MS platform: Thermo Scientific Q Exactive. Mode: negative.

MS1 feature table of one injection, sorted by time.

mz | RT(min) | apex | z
275.125 | 8.59 | 1.4e5 | 1
219.562 | 8.60 | 7.3e4 | -
172.001 | 8.60 | 3.5e4 | -
140.964 | 8.61 | 3.0e5 | -
766.108 | 8.61 | 4.7e4 | -
393.541 | 8.61 | 4.1e4 | -
628.056 | 8.62 | 5.8e4 | -
220.996 | 8.62 | 5.2e4 | -
302.534 | 8.63 | 9.4e4 | 2
202.026 | 8.63 | 7.5e4 | -
123.858 | 8.63 | 7.1e4 | -
440.132 | 8.63 | 3.7e4 | -
140.963 | 8.64 | 3.2e5 | -
125.855 | 8.64 | 5.5e4 | -
256.020 | 8.64 | 3.3e4 | -
141.070 | 8.66 | 3.1e5 | -
123.858 | 8.67 | 4.8e4 | -
125.946 | 8.67 | 4.3e4 | -
125.855 | 8.67 | 3.8e4 | -
179.038 | 8.69 | 1.9e5 | -
217.072 | 8.72 | 7.7e4 | -
141.071 | 8.73 | 3.2e5 | -
540.053 | 8.73 | 2.3e5 | 1
744.105 | 8.73 | 7.8e4 | 1
314.946 | 8.73 | 4.9e4 | -
202.029 | 8.73 | 4.2e4 | -
203.056 | 8.74 | 8.4e4 | -
684.084 | 8.74 | 4.4e4 | -
236.953 | 8.79 | 5.1e4 | -
221.060 | 8.80 | 4.3e4 | -
203.023 | 8.82 | 9.6e4 | -
161.936 | 8.82 | 5.8e4 | -
337.001 | 8.82 | 5.6e4 | -
256.996 | 8.82 | 4.7e4 | -
164.021 | 8.82 | 3.9e4 | -
141.070 | 8.83 | 3.1e5 | -
263.012 | 8.83 | 5.0e4 | -
140.964 | 8.84 | 3.2e5 | -
117.929 | 8.84 | 1.9e5 | -
97.931 | 8.84 | 4.4e4 | -
142.925 | 8.84 | 4.1e4 | -
159.939 | 8.85 | 2.2e5 | -
299.006 | 8.86 | 9.8e4 | -
114.934 | 8.86 | 9.0e4 | -
613.140 | 8.86 | 7.8e4 | 1
323.029 | 8.86 | 7.6e4 | -
300.049 | 8.86 | 4.0e4 | -
141.071 | 8.87 | 3.0e5 | -
174.992 | 8.87 | 2.9e5 | -
218.006 | 8.87 | 1.5e5 | -
187.905 | 8.87 | 5.3e4 | -
195.906 | 8.87 | 5.1e4 | -
118.927 | 8.87 | 4.8e4 | -
156.945 | 8.87 | 4.5e4 | -
252.486 | 8.88 | 8.2e4 | -
144.916 | 8.89 | 6.2e4 | -
83.049 | 8.89 | 4.4e4 | -
140.964 | 8.91 | 2.8e5 | -
134.895 | 8.91 | 2.6e5 | -
136.892 | 8.91 | 9.2e4 | -
100.926 | 8.91 | 8.1e4 | -
129.019 | 8.92 | 3.5e5 | 1
194.906 | 8.94 | 3.4e5 | -
571.068 | 8.94 | 2.7e5 | 1
568.058 | 8.94 | 6.5e4 | 1
587.030 | 8.94 | 5.8e4 | -
593.050 | 8.94 | 3.3e4 | -
132.982 | 8.97 | 5.6e4 | -
165.019 | 8.99 | 2.2e5 | 1
205.072 | 9.04 | 1.3e5 | 1
175.061 | 9.04 | 1.2e5 | -
140.963 | 9.05 | 2.5e5 | -
161.046 | 9.06 | 2.6e5 | 1
173.045 | 9.06 | 1.2e5 | -
189.040 | 9.07 | 7.6e4 | -
98.972 | 9.08 | 2.0e5 | -
198.954 | 9.08 | 6.2e4 | -
410.564 | 9.08 | 3.5e4 | -
131.035 | 9.09 | 2.4e5 | -
297.107 | 9.09 | 7.2e4 | -
156.997 | 9.09 | 4.7e4 | -
280.957 | 9.09 | 4.3e4 | -
191.056 | 9.10 | 9.6e4 | -
304.061 | 9.10 | 6.4e4 | -
257.114 | 9.10 | 4.1e4 | -
356.104 | 9.11 | 4.1e4 | -
123.027 | 9.12 | 5.2e4 | -
96.976 | 9.13 | 1.7e5 | -
177.040 | 9.14 | 7.4e4 | -
205.035 | 9.15 | 1.2e5 | -
175.025 | 9.17 | 1.3e5 | -
115.921 | 9.17 | 3.5e4 | -
179.038 | 9.18 | 2.0e5 | -
157.014 | 9.18 | 3.5e4 | -
76.970 | 9.19 | 4.5e4 | -
171.911 | 9.19 | 3.5e4 | -
166.975 | 9.21 | 3.2e5 | 1
141.071 | 9.21 | 2.0e5 | -
122.033 | 9.22 | 1.5e5 | -
448.004 | 9.22 | 9.3e4 | -
265.043 | 9.22 | 8.6e4 | -
259.022 | 9.23 | 9.7e4 | -
235.046 | 9.23 | 6.2e4 | -
140.963 | 9.24 | 1.9e5 | -
124.905 | 9.24 | 4.3e4 | -
247.057 | 9.24 | 4.2e4 | -
179.038 | 9.25 | 1.9e5 | -
402.995 | 9.25 | 1.6e5 | 1
601.009 | 9.25 | 7.3e4 | -
168.043 | 9.25 | 4.1e4 | -
95.980 | 9.25 | 3.9e4 | -
585.047 | 9.25 | 3.3e4 | -
289.010 | 9.26 | 2.2e5 | -
113.025 | 9.26 | 9.8e4 | -
140.964 | 9.29 | 1.9e5 | -
505.979 | 9.29 | 1.9e5 | 1
252.988 | 9.29 | 4.9e4 | -
83.001 | 9.29 | 4.0e4 | -
240.871 | 9.29 | 3.4e4 | -
162.893 | 9.30 | 4.3e4 | -
282.958 | 9.30 | 3.9e4 | -
164.021 | 9.31 | 4.3e4 | -
260.976 | 9.32 | 5.7e4 | -
156.895 | 9.32 | 3.4e4 | -
141.070 | 9.33 | 1.8e5 | -
173.009 | 9.33 | 1.8e5 | -
217.016 | 9.33 | 1.4e5 | -
293.997 | 9.33 | 1.4e5 | -
337.040 | 9.33 | 1.3e5 | -
298.931 | 9.33 | 5.2e4 | -
336.044 | 9.33 | 3.5e4 | -
140.963 | 9.34 | 1.6e5 | -
152.986 | 9.34 | 8.2e4 | -
336.887 | 9.34 | 7.3e4 | -
434.864 | 9.34 | 5.9e4 | -
161.009 | 9.34 | 4.6e4 | -
269.910 | 9.35 | 1.3e5 | -
338.066 | 9.35 | 1.1e5 | -
186.992 | 9.35 | 7.1e4 | -
198.017 | 9.35 | 4.8e4 | -
532.841 | 9.35 | 4.6e4 | -
355.978 | 9.35 | 3.8e4 | -
496.109 | 9.35 | 3.6e4 | -
209.030 | 9.35 | 3.5e4 | -
285.963 | 9.36 | 1.6e5 | -
287.921 | 9.36 | 1.5e5 | -
284.911 | 9.36 | 1.3e5 | -
297.153 | 9.36 | 9.5e4 | -
282.953 | 9.36 | 9.4e4 | -
191.105 | 9.36 | 9.1e4 | -
267.952 | 9.36 | 8.7e4 | -
266.900 | 9.36 | 8.7e4 | -
156.999 | 9.36 | 8.0e4 | -
264.942 | 9.36 | 6.9e4 | -
194.927 | 9.36 | 6.2e4 | -
380.023 | 9.36 | 4.6e4 | -
114.020 | 9.36 | 4.2e4 | -
305.069 | 9.36 | 4.1e4 | -
163.025 | 9.36 | 4.0e4 | -
377.013 | 9.36 | 3.5e4 | -
630.818 | 9.36 | 3.4e4 | -
141.071 | 9.37 | 1.6e5 | -
158.916 | 9.37 | 7.4e4 | -
215.988 | 9.37 | 4.4e4 | -
373.989 | 9.37 | 3.8e4 | -
264.952 | 9.37 | 3.5e4 | -
174.988 | 9.38 | 9.3e4 | -
219.012 | 9.38 | 8.7e4 | -
210.992 | 9.38 | 6.4e4 | -
267.962 | 9.38 | 5.1e4 | -
160.893 | 9.38 | 3.9e4 | -
384.998 | 9.38 | 3.4e4 | -
296.982 | 9.39 | 3.5e5 | 1
285.973 | 9.39 | 2.3e5 | -
282.962 | 9.39 | 2.1e5 | -
295.986 | 9.39 | 8.8e4 | -
186.965 | 9.39 | 8.0e4 | -
380.939 | 9.39 | 5.6e4 | -
410.563 | 9.40 | 1.0e5 | -
523.999 | 9.40 | 6.0e4 | -
388.008 | 9.40 | 4.2e4 | -
290.948 | 9.40 | 4.1e4 | -
296.056 | 9.40 | 3.5e4 | -
330.879 | 9.41 | 3.7e4 | -
362.051 | 9.41 | 3.6e4 | -
212.978 | 9.41 | 3.3e4 | -
176.860 | 9.42 | 1.1e5 | -
236.903 | 9.42 | 8.8e4 | -
116.983 | 9.42 | 5.7e4 | -
166.975 | 9.43 | 1.3e5 | -
195.951 | 9.43 | 6.8e4 | -
232.902 | 9.43 | 5.6e4 | -
220.943 | 9.43 | 4.7e4 | -
500.971 | 9.43 | 4.3e4 | -
288.997 | 9.43 | 3.5e4 | -
140.977 | 9.44 | 2.1e5 | -
97.974 | 9.44 | 1.9e5 | -
178.940 | 9.44 | 1.7e5 | -
334.880 | 9.44 | 1.5e5 | -
294.927 | 9.44 | 1.1e5 | -
608.835 | 9.44 | 8.0e4 | -
383.950 | 9.44 | 6.7e4 | -
198.983 | 9.44 | 6.7e4 | -
644.907 | 9.44 | 5.8e4 | -
293.958 | 9.44 | 5.4e4 | -
706.812 | 9.44 | 4.2e4 | -
97.959 | 9.44 | 3.7e4 | -
225.004 | 9.44 | 3.6e4 | -
495.866 | 9.44 | 3.3e4 | -
586.854 | 9.44 | 1.6e5 | -
202.932 | 9.44 | 9.8e4 | -
138.980 | 9.44 | 7.7e4 | -
397.890 | 9.44 | 5.2e4 | -
458.853 | 9.44 | 5.1e4 | -
300.909 | 9.44 | 4.9e4 | -
684.830 | 9.44 | 4.5e4 | -
496.863 | 9.45 | 1.1e5 | -
278.949 | 9.45 | 5.0e4 | -
402.995 | 9.46 | 3.7e5 | 1
159.965 | 9.46 | 3.4e5 | -
98.956 | 9.46 | 2.0e5 | -
512.822 | 9.46 | 1.6e5 | -
414.846 | 9.46 | 1.1e5 | -
610.799 | 9.46 | 9.6e4 | -
148.906 | 9.46 | 7.5e4 | -
175.946 | 9.46 | 6.6e4 | -
201.936 | 9.46 | 3.6e4 | -
198.918 | 9.47 | 3.8e5 | -
488.877 | 9.47 | 3.7e5 | -
398.886 | 9.47 | 1.5e5 | -
177.012 | 9.47 | 1.1e5 | -
280.910 | 9.47 | 4.4e4 | -
132.946 | 9.47 | 4.4e4 | -
360.876 | 9.47 | 4.1e4 | -
196.933 | 9.47 | 3.8e4 | -
742.883 | 9.47 | 3.6e4 | -
378.886 | 9.47 | 3.4e4 | -
73.029 | 9.48 | 3.0e5 | -
510.859 | 9.48 | 1.4e5 | -
122.966 | 9.48 | 3.6e4 | -
312.172 | 9.48 | 3.5e4 | -
195.033 | 9.50 | 2.0e5 | -
194.859 | 9.51 | 1.8e5 | -
176.860 | 9.51 | 9.3e4 | -
294.872 | 9.52 | 1.0e5 | -
289.115 | 9.52 | 4.2e4 | -
425.081 | 9.53 | 6.4e4 | -
180.900 | 9.53 | 6.0e4 | -
118.927 | 9.53 | 5.2e4 | -
198.893 | 9.54 | 3.0e5 | -
196.806 | 9.54 | 1.1e5 | -
139.980 | 9.54 | 5.1e4 | -
294.825 | 9.54 | 4.2e4 | -
211.001 | 9.54 | 4.2e4 | -
409.145 | 9.54 | 4.2e4 | -
134.895 | 9.55 | 3.2e5 | -
136.892 | 9.55 | 1.1e5 | -
99.008 | 9.55 | 6.2e4 | -
179.976 | 9.55 | 4.1e4 | -
135.895 | 9.55 | 3.8e4 | -
179.884 | 9.56 | 1.3e5 | -
176.890 | 9.56 | 6.9e4 | -
115.921 | 9.57 | 7.1e4 | -
176.861 | 9.57 | 6.1e4 | -
269.910 | 9.57 | 3.3e4 | -
296.820 | 9.58 | 2.8e5 | -
117.929 | 9.58 | 2.2e5 | -
99.926 | 9.58 | 1.7e5 | -
118.927 | 9.58 | 6.1e4 | -
180.883 | 9.58 | 4.1e4 | -
160.935 | 9.59 | 2.5e5 | -
159.939 | 9.59 | 1.2e5 | -
174.934 | 9.59 | 4.9e4 | -
99.926 | 9.62 | 1.7e5 | -
140.964 | 9.62 | 1.5e5 | -
114.934 | 9.62 | 9.8e4 | -
196.807 | 9.62 | 9.2e4 | -
297.820 | 9.62 | 6.1e4 | -
226.830 | 9.62 | 4.4e4 | -
73.029 | 9.63 | 3.2e5 | -
196.984 | 9.63 | 9.1e4 | -
196.886 | 9.63 | 9.0e4 | -
610.089 | 9.64 | 3.8e4 | -
179.038 | 9.66 | 1.4e5 | -
194.927 | 9.66 | 5.5e4 | -
141.071 | 9.67 | 1.7e5 | -
161.914 | 9.67 | 4.3e4 | -
262.032 | 9.67 | 3.3e4 | -
585.047 | 9.68 | 1.8e5 | -
175.025 | 9.68 | 1.1e5 | -
289.512 | 9.68 | 8.7e4 | -
156.999 | 9.68 | 8.0e4 | -
582.037 | 9.68 | 7.6e4 | -
323.029 | 9.68 | 4.9e4 | -
601.009 | 9.68 | 4.1e4 | -
105.955 | 9.68 | 3.8e4 | -
78.937 | 9.69 | 3.1e5 | -
113.025 | 9.69 | 1.3e5 | -
259.022 | 9.69 | 1.1e5 | -
363.020 | 9.69 | 3.5e4 | -
96.957 | 9.70 | 3.6e4 | -
265.042 | 9.71 | 2.2e5 | -
96.956 | 9.72 | 4.2e4 | -
254.959 | 9.73 | 1.4e5 | -
505.628 | 9.73 | 4.9e4 | -
190.936 | 9.73 | 3.9e4 | -
96.979 | 9.74 | 6.9e4 | -
96.984 | 9.74 | 3.4e4 | -
506.352 | 9.75 | 6.2e4 | -
264.474 | 9.75 | 3.6e4 | -
527.970 | 9.76 | 2.6e5 | -
311.169 | 9.76 | 1.9e5 | -
625.947 | 9.76 | 1.4e5 | -
312.464 | 9.76 | 1.2e5 | -
701.942 | 9.76 | 7.4e4 | -
723.924 | 9.76 | 4.8e4 | -
83.001 | 9.76 | 3.8e4 | -
263.475 | 9.77 | 2.7e5 | 2
587.979 | 9.77 | 1.1e5 | -
505.622 | 9.77 | 6.7e4 | -
301.475 | 9.77 | 6.1e4 | -
252.992 | 9.77 | 4.7e4 | -
320.452 | 9.77 | 3.6e4 | -
252.491 | 9.78 | 3.7e5 | -
293.486 | 9.78 | 1.5e5 | 2
138.971 | 9.78 | 6.1e4 | -
274.872 | 9.78 | 5.1e4 | -
87.009 | 9.79 | 2.8e5 | -
528.974 | 9.79 | 3.8e4 | -
165.040 | 9.79 | 3.5e4 | -
238.981 | 9.79 | 3.3e4 | -
352.890 | 9.79 | 3.3e4 | -
156.999 | 9.80 | 7.5e4 | -
140.964 | 9.82 | 1.2e5 | -
273.002 | 9.83 | 2.4e5 | 1
78.937 | 9.83 | 2.1e5 | -
402.011 | 9.83 | 9.8e4 | -
370.978 | 9.83 | 5.8e4 | -
96.939 | 9.85 | 3.8e5 | -
165.040 | 9.87 | 3.6e4 | -
254.913 | 9.89 | 2.7e5 | -
135.051 | 9.89 | 3.9e4 | -
164.021 | 9.90 | 7.9e4 | -
140.963 | 9.91 | 1.8e5 | -
96.939 | 9.99 | 3.3e5 | -
105.955 | 9.99 | 3.9e4 | -
141.071 | 10.00 | 1.5e5 | -
78.982 | 10.00 | 1.1e5 | -
191.105 | 10.00 | 4.4e4 | -
96.939 | 10.01 | 3.7e5 | -
78.936 | 10.01 | 1.4e5 | -
305.069 | 10.02 | 2.6e5 | 2
667.064 | 10.02 | 1.5e5 | 1
333.029 | 10.02 | 1.3e5 | -
334.026 | 10.02 | 4.7e4 | -
97.000 | 10.03 | 2.9e5 | -
742.068 | 10.03 | 8.1e4 | -
97.000 | 10.04 | 3.3e5 | -
242.202 | 10.04 | 4.5e4 | -
337.040 | 10.04 | 4.2e4 | -
140.964 | 10.06 | 1.9e5 | -
241.959 | 10.06 | 6.0e4 | -
324.083 | 10.07 | 6.0e4 | -
97.000 | 10.08 | 3.3e5 | -
78.981 | 10.08 | 1.3e5 | -
475.989 | 10.08 | 7.0e4 | -
242.200 | 10.08 | 6.1e4 | -
168.113 | 10.08 | 4.8e4 | -
425.146 | 10.08 | 4.6e4 | -
96.939 | 10.09 | 1.8e5 | -
294.993 | 10.09 | 1.5e5 | -
378.013 | 10.09 | 1.3e5 | -
244.084 | 10.09 | 7.8e4 | -
252.924 | 10.09 | 4.0e4 | -
105.955 | 10.09 | 3.4e4 | -
442.017 | 10.10 | 9.2e4 | -
399.994 | 10.10 | 6.2e4 | -
122.985 | 10.11 | 2.0e5 | -
179.038 | 10.11 | 1.9e5 | -
190.935 | 10.11 | 5.3e4 | -
191.106 | 10.11 | 3.4e4 | -
156.999 | 10.12 | 8.2e4 | -
387.117 | 10.12 | 3.8e4 | -
259.022 | 10.13 | 5.8e4 | -
497.971 | 10.13 | 3.7e4 | -
105.955 | 10.13 | 3.5e4 | -
78.937 | 10.16 | 9.7e4 | -
242.202 | 10.16 | 4.8e4 | -
190.936 | 10.16 | 4.5e4 | -
167.974 | 10.16 | 3.9e4 | -
168.114 | 10.16 | 3.7e4 | -
83.001 | 10.16 | 3.6e4 | -
83.050 | 10.16 | 3.6e4 | -
170.047 | 10.17 | 3.8e4 | -
504.943 | 10.17 | 3.4e4 | -
96.939 | 10.18 | 2.8e5 | -
240.977 | 10.18 | 5.3e4 | -
402.995 | 10.20 | 2.4e5 | 1
293.997 | 10.20 | 3.7e4 | -
96.939 | 10.21 | 2.9e5 | -
